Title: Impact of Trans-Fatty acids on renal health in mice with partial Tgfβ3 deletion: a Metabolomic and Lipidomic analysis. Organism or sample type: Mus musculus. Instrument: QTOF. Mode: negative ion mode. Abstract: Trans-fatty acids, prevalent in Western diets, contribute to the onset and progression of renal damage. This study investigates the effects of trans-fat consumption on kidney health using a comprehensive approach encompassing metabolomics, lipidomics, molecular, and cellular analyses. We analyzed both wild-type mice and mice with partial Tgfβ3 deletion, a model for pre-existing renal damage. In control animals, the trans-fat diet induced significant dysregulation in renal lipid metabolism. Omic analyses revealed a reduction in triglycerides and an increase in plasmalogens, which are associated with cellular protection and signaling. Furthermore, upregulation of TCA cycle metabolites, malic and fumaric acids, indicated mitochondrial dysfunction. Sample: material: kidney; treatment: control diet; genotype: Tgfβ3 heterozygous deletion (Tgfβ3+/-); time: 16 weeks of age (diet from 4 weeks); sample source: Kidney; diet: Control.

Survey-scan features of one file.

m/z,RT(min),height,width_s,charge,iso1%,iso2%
716.769,33.50,1.2e3,5,-,-,-
90.905,33.51,5.5e3,15,-,-,-
110.982,33.51,5.3e3,14,-,-,-
830.947,33.51,5.2e3,67,-,-,-
207.919,33.51,3.2e3,15,-,-,-
122.931,33.51,3.1e3,15,-,-,-
86.976,33.51,2.6e3,9,-,-,-
92.903,33.51,2.4e3,17,-,-,-
421.839,33.51,2.3e3,9,-,-,-
213.916,33.51,2.2e3,13,-,-,-
120.938,33.51,2.1e3,14,-,-,-
505.802,33.51,2.1e3,5,-,-,-
337.871,33.51,2.1e3,4,-,-,-
480.812,33.51,2.1e3,9,-,-,-
158.940,33.51,2.0e3,48,-,-,-
312.857,33.51,1.9e3,15,-,-,-
166.923,33.51,1.7e3,15,-,-,-
116.986,33.51,1.6e3,12,-,-,-
454.846,33.51,1.5e3,6,-,-,-
635.760,33.51,1.4e3,5,-,-,-
246.885,33.51,1.4e3,5,-,-,-
347.819,33.51,1.3e3,4,-,-,-
194.951,33.51,1.2e3,5,-,-,-
464.831,33.51,1.2e3,8,-,-,-
184.886,33.51,1.2e3,12,-,-,-
94.917,33.53,4.8e3,15,-,-,-
263.866,33.53,4.4e3,7,-,-,-
880.943,33.53,4.3e3,65,-,-,-
138.907,33.53,4.3e3,15,-,-,-
482.811,33.53,3.4e3,7,-,-,-
453.788,33.53,2.8e3,7,1,39,-
275.904,33.53,2.7e3,11,-,-,-
137.900,33.53,2.7e3,15,-,-,-
305.863,33.53,2.6e3,7,-,-,-
983.992,33.53,2.5e3,30,-,-,-
215.867,33.53,2.3e3,18,-,-,-
420.844,33.53,2.3e3,18,-,-,-
583.748,33.53,2.3e3,9,-,-,-
303.862,33.53,2.2e3,8,-,-,-
567.772,33.53,2.1e3,5,-,-,-
208.984,33.53,2.1e3,10,-,-,-
406.860,33.53,2.1e3,7,-,-,-
353.858,33.53,2.0e3,52,-,-,-
88.934,33.53,1.9e3,16,-,-,-
117.935,33.53,1.9e3,30,-,-,-
258.983,33.53,1.9e3,10,-,-,-
521.775,33.53,1.9e3,6,-,-,-
439.814,33.53,1.8e3,6,-,-,-
204.894,33.53,1.8e3,13,-,-,-
201.894,33.53,1.8e3,13,-,-,-
551.798,33.53,1.6e3,5,-,-,-
375.844,33.53,1.5e3,7,-,-,-
478.818,33.53,1.5e3,5,-,-,-
511.828,33.53,1.5e3,21,-,-,-
651.735,33.53,1.5e3,10,-,-,-
134.915,33.53,1.4e3,23,-,-,-
148.950,33.53,1.4e3,5,-,-,-
900.949,33.53,1.4e3,60,-,-,-
162.933,33.53,1.4e3,49,-,-,-
368.052,33.53,1.3e3,11,-,-,-
523.777,33.53,1.3e3,4,-,-,-
365.885,33.53,1.2e3,15,-,-,-
423.837,33.53,1.2e3,4,-,-,-
433.822,33.53,1.2e3,4,-,-,-
392.886,33.53,1.2e3,13,-,-,-
328.983,33.55,4.8e3,5,-,-,-
194.989,33.55,3.3e3,7,-,-,-
182.897,33.55,3.2e3,17,-,-,-
350.860,33.55,2.3e3,41,-,-,-
248.884,33.55,2.2e3,16,-,-,-
378.981,33.55,2.0e3,8,-,-,-
422.971,33.55,1.8e3,7,-,-,-
372.974,33.55,1.8e3,6,-,-,-
377.949,33.55,1.7e3,14,-,-,-
322.977,33.55,1.6e3,5,-,-,-
550.799,33.55,1.5e3,15,-,-,-
428.977,33.55,1.3e3,4,-,-,-
890.952,33.55,1.3e3,5,-,-,-
1115.990,33.55,1.2e3,18,-,-,-
172.991,33.56,4.7e3,7,-,-,-
172.866,33.56,3.5e3,32,-,-,-
244.984,33.56,2.8e3,8,-,-,-
444.973,33.56,2.8e3,8,-,-,-
123.902,33.56,2.5e3,11,-,-,-
203.890,33.56,2.5e3,9,-,-,-
128.900,33.56,2.2e3,5,-,-,-
550.973,33.56,2.0e3,8,-,-,-
1019.956,33.56,1.9e3,13,-,-,-
296.990,33.56,1.9e3,10,-,-,-
198.892,33.56,1.7e3,11,-,-,-
218.984,33.56,1.6e3,26,-,-,-
139.007,33.56,1.6e3,6,-,-,-
234.866,33.56,1.3e3,5,-,-,-
358.024,33.56,1.3e3,4,-,-,-
940.948,33.56,1.2e3,4,-,-,-
297.153,33.58,4.9e3,17,-,-,-
170.871,33.58,4.4e3,12,-,-,-
233.861,33.58,4.4e3,6,-,-,-
207.835,33.58,4.1e3,6,-,-,-
353.202,33.58,4.0e3,17,-,-,-
240.855,33.58,3.9e3,5,-,-,-
146.869,33.58,3.5e3,5,-,-,-
367.920,33.58,3.5e3,4,-,-,-
235.859,33.58,3.3e3,6,-,-,-
124.890,33.58,3.0e3,7,-,-,-
168.990,33.58,2.8e3,15,-,-,-
189.859,33.58,2.6e3,4,-,-,-
650.966,33.58,2.3e3,58,-,-,-
219.882,33.58,2.1e3,7,-,-,-
107.907,33.58,2.1e3,12,-,-,-
171.820,33.58,1.9e3,7,-,-,-
328.843,33.58,1.9e3,9,-,-,-
451.970,33.58,1.7e3,14,-,-,-
397.227,33.58,1.7e3,19,-,-,-
168.887,33.58,1.6e3,5,-,-,-
94.981,33.58,1.5e3,12,-,-,-
109.904,33.58,1.5e3,10,-,-,-
95.953,33.58,1.5e3,12,-,-,-
87.925,33.58,1.4e3,17,-,-,-
169.823,33.58,1.4e3,6,-,-,-
153.901,33.58,1.4e3,9,-,-,-
888.937,33.58,1.4e3,14,-,-,-
202.860,33.60,4.5e3,7,-,-,-
187.862,33.60,4.1e3,5,-,-,-
183.923,33.60,4.0e3,9,-,-,-
205.841,33.60,3.3e3,5,-,-,-
166.866,33.60,3.2e3,11,-,-,-
182.917,33.60,2.8e3,12,-,-,-
227.913,33.60,2.7e3,12,-,-,-
700.962,33.60,2.4e3,11,-,-,-
337.205,33.60,2.1e3,14,-,-,-
261.893,33.60,1.6e3,4,-,-,-
257.937,33.60,1.4e3,8,-,-,-
345.958,33.60,1.4e3,9,-,-,-
437.945,33.60,1.3e3,4,-,-,-
184.923,33.60,1.3e3,9,-,-,-
226.923,33.61,2.3e3,10,-,-,-
297.827,33.61,2.2e3,10,-,-,-
150.962,33.61,1.7e3,25,-,-,-
371.958,33.61,1.7e3,9,-,-,-
210.892,33.61,1.2e3,11,-,-,-
449.971,33.61,1.2e3,13,-,-,-
426.968,33.63,3.1e3,14,-,-,-
199.900,33.63,2.9e3,13,-,-,-
447.974,33.63,2.5e3,15,-,-,-
269.131,33.63,2.3e3,16,-,-,-
381.232,33.63,1.5e3,8,-,-,-
243.890,33.63,1.5e3,13,-,-,-
257.940,33.63,1.3e3,9,-,-,-
838.940,33.65,1.6e3,23,-,-,-
466.828,33.65,1.4e3,18,-,-,-
303.930,33.65,1.3e3,19,-,-,-
202.929,33.66,2.2e3,30,-,-,-
468.832,33.66,1.2e3,24,-,-,-
118.943,33.68,2.2e3,47,-,-,-
451.805,33.68,1.2e3,25,-,-,-
295.994,33.70,2.2e3,10,-,-,-
191.931,33.70,1.6e3,24,-,-,-
378.081,33.70,1.5e3,12,-,-,-
521.776,33.70,1.3e3,15,-,-,-
354.859,33.71,1.2e3,25,-,-,-
638.952,33.73,2.6e3,14,-,-,-
224.908,33.73,2.1e3,31,-,-,-
455.800,33.73,2.0e3,37,-,-,-
488.963,33.73,1.8e3,14,-,-,-
460.004,33.73,1.3e3,12,-,-,-
174.878,33.75,5.2e3,72,-,-,-
268.897,33.75,2.5e3,18,-,-,-
588.956,33.75,2.1e3,11,-,-,-
538.959,33.75,1.9e3,14,-,-,-
303.861,33.75,1.7e3,10,-,-,-
308.860,33.75,1.3e3,34,-,-,-
123.005,33.76,3.5e3,79,-,-,-
688.950,33.76,3.1e3,17,-,-,-
336.863,33.76,3.0e3,46,-,-,-
738.946,33.76,2.6e3,20,-,-,-
188.933,33.76,1.6e3,33,-,-,-
137.988,33.76,1.5e3,41,-,-,-
615.714,33.76,1.4e3,39,-,-,-
195.026,33.76,1.2e3,77,-,-,-
283.923,33.76,1.2e3,37,-,-,-
200.998,33.78,2.5e3,189,-,-,-
177.975,33.78,1.3e3,55,-,-,-
154.990,33.80,4.1e3,22,-,-,-
105.014,33.80,2.8e3,63,-,-,-
114.949,33.80,2.3e3,33,-,-,-
438.966,33.80,1.7e3,19,-,-,-
278.853,33.80,1.4e3,43,-,-,-
194.900,33.80,1.2e3,25,-,-,-
162.951,33.81,1.5e3,34,-,-,-
208.915,33.81,1.5e3,44,-,-,-
660.709,33.81,1.2e3,37,-,-,-
209.006,33.81,1.1e3,77,-,-,-
221.966,33.83,2.8e3,32,-,-,-
788.943,33.83,1.9e3,33,-,-,-
498.787,33.83,1.6e3,44,-,-,-
179.911,33.83,1.5e3,34,-,-,-
132.941,33.83,1.5e3,39,-,-,-
166.995,33.85,3.9e3,90,-,-,-
221.025,33.85,2.2e3,62,-,-,-
